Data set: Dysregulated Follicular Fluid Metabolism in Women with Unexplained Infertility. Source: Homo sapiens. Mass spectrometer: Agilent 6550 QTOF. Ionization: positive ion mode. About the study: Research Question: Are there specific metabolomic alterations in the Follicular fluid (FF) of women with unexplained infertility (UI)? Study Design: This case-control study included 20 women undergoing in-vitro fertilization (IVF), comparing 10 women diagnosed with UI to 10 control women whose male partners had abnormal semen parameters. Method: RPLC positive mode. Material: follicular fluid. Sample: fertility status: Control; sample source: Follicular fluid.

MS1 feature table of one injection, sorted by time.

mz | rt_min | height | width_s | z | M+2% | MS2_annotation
531.2670 | 10.12 | 2.0e4 | 39 | 1 | - |
383.3945 | 10.16 | 7.5e4 | 21 | 1 | - |
521.4140 | 10.16 | 3.9e4 | 29 | 1 | - |
282.2749 | 10.16 | 2.6e4 | 32 | - | - |
539.2486 | 10.16 | 2.3e4 | 18 | 1 | - |
456.4365 | 10.22 | 5.4e5 | 18 | 1 | 4 |
398.4305 | 10.22 | 1.1e5 | 17 | 1 | - |
552.3954 | 10.22 | 5.0e4 | 24 | 1 | - | LPC 20:0, C28H58NO7P [M+H]+
519.3964 | 10.22 | 3.5e4 | 24 | - | - |
367.2217 | 10.22 | 3.2e4 | 19 | - | - |
433.3615 | 10.22 | 2.6e4 | 26 | 1 | - |
415.3512 | 10.22 | 2.3e4 | 29 | 1 | - |
419.3446 | 10.22 | 2.1e4 | 27 | 1 | - |
586.4961 | 10.22 | 2.0e4 | 27 | 1 | - |
449.3566 | 10.22 | 1.9e4 | 33 | 1 | - |
315.2283 | 10.26 | 2.4e5 | 42 | 1 | - |
615.4518 | 10.26 | 6.5e4 | 20 | 1 | - |
368.2291 | 10.26 | 4.8e4 | 22 | 1 | - |
464.3694 | 10.26 | 3.1e4 | 17 | 1 | - |
419.3100 | 10.26 | 2.8e4 | 17 | 1 | - |
383.3266 | 10.26 | 2.8e4 | 27 | 1 | - |
503.4029 | 10.26 | 2.7e4 | 29 | 1 | - |
566.4689 | 10.26 | 2.6e4 | 20 | - | - |
547.4272 | 10.26 | 2.5e4 | 20 | - | - |
368.3832 | 10.26 | 2.5e4 | 19 | - | - |
523.4312 | 10.26 | 2.4e4 | 22 | - | - |
654.5229 | 10.26 | 2.3e4 | 17 | 1 | - |
353.3366 | 10.26 | 2.2e4 | 20 | 1 | - |
812.6203 | 10.26 | 2.0e4 | 17 | 1 | - |
751.6097 | 10.26 | 2.0e4 | 19 | 1 | - |
582.4658 | 10.26 | 1.9e4 | 20 | 1 | - |
545.4101 | 10.26 | 1.9e4 | 20 | - | - |
425.3702 | 10.26 | 1.7e4 | 32 | - | - |
617.4684 | 10.32 | 2.1e5 | 21 | - | - |
585.2642 | 10.32 | 1.9e5 | 23 | 1 | 6 |
520.3414 | 10.32 | 1.8e5 | 23 | 1 | - |
366.3685 | 10.32 | 1.4e5 | 14 | 1 | - |
638.5281 | 10.32 | 1.3e5 | 21 | 1 | - |
368.4200 | 10.32 | 9.9e4 | 18 | 1 | - |
460.2635 | 10.32 | 7.1e4 | 35 | 1 | - |
475.2912 | 10.32 | 5.8e4 | 18 | 1 | - |
593.4711 | 10.32 | 5.0e4 | 32 | - | - |
568.4815 | 10.32 | 4.7e4 | 15 | - | - |
591.4535 | 10.32 | 4.5e4 | 29 | - | - |
423.4614 | 10.32 | 4.5e4 | 18 | 1 | - |
505.4186 | 10.32 | 4.5e4 | 23 | 1 | 14 |
274.2702 | 10.32 | 3.9e4 | 48 | 1 | - |
592.4801 | 10.32 | 3.9e4 | 14 | - | - |
636.5109 | 10.32 | 3.7e4 | 21 | - | - |
405.3668 | 10.32 | 3.7e4 | 33 | 1 | 27 |
415.2060 | 10.32 | 3.7e4 | 39 | 1 | - |
435.3758 | 10.32 | 3.6e4 | 20 | 1 | - |
417.3668 | 10.32 | 3.5e4 | 21 | 1 | - |
391.3517 | 10.32 | 2.9e4 | 30 | 1 | - |
542.4696 | 10.32 | 2.6e4 | 18 | - | - |
584.2545 | 10.32 | 2.5e4 | 23 | - | - |
626.5274 | 10.32 | 2.4e4 | 18 | 1 | - |
403.3511 | 10.32 | 2.3e4 | 29 | 1 | - |
341.3547 | 10.32 | 2.1e4 | 14 | - | - |
470.4136 | 10.32 | 2.0e4 | 18 | 1 | - |
419.2292 | 10.32 | 2.0e4 | 23 | 1 | - |
480.4338 | 10.32 | 2.0e4 | 18 | 1 | - |
400.0718 | 10.32 | 1.9e4 | 38 | - | - |
656.5365 | 10.32 | 1.9e4 | 20 | 1 | - |
447.3405 | 10.32 | 1.8e4 | 36 | 1 | - |
589.4373 | 10.32 | 1.8e4 | 26 | - | - |
363.1668 | 10.32 | 1.8e4 | 23 | - | - |
484.4674 | 10.36 | 2.7e6 | 18 | 1 | 5 |
640.5444 | 10.36 | 4.2e5 | 18 | 1 | - |
577.4762 | 10.36 | 2.6e5 | 24 | 1 | 29 |
299.1353 | 10.36 | 2.2e5 | 29 | 1 | 3 |
279.2280 | 10.36 | 1.2e5 | 27 | 1 | - |
595.4870 | 10.36 | 6.7e4 | 18 | - | - |
384.0771 | 10.36 | 4.0e4 | 36 | 1 | - |
614.5271 | 10.36 | 3.8e4 | 23 | 1 | - |
612.5118 | 10.36 | 3.6e4 | 24 | 1 | - |
263.2330 | 10.36 | 3.4e4 | 21 | 1 | - |
435.3415 | 10.36 | 3.3e4 | 21 | - | - |
564.4367 | 10.36 | 2.5e4 | 36 | 1 | - |
594.4890 | 10.36 | 2.3e4 | 18 | - | - |
628.5406 | 10.36 | 2.2e4 | 21 | 1 | - |
538.4162 | 10.36 | 2.0e4 | 23 | - | - |
297.2374 | 10.36 | 1.9e4 | 21 | - | - |
245.2226 | 10.36 | 1.9e4 | 21 | - | - |
119.0837 | 10.36 | 1.8e4 | 39 | - | - |
642.5598 | 10.41 | 4.2e5 | 18 | 1 | 8 |
619.4849 | 10.41 | 2.8e5 | 15 | - | - |
620.5152 | 10.41 | 2.5e5 | 18 | 1 | - |
575.4604 | 10.41 | 1.8e5 | 21 | 1 | - |
557.4500 | 10.41 | 1.1e5 | 21 | 1 | - |
281.2435 | 10.41 | 6.6e4 | 21 | 1 | - |
597.4411 | 10.41 | 5.6e4 | 18 | 1 | - |
573.4437 | 10.41 | 4.7e4 | 21 | 1 | - |
426.4609 | 10.41 | 3.4e4 | 18 | 1 | - |
498.4809 | 10.41 | 2.3e4 | 21 | 1 | - |
551.4603 | 10.41 | 1.9e4 | 21 | 1 | - |
200.0345 | 10.41 | 1.8e4 | 38 | - | - |
609.2737 | 10.46 | 1.3e5 | 45 | 1 | 7 | C33H41N2O9+
559.4653 | 10.46 | 1.3e5 | 23 | 1 | - |
622.5324 | 10.46 | 1.3e5 | 21 | 1 | - |
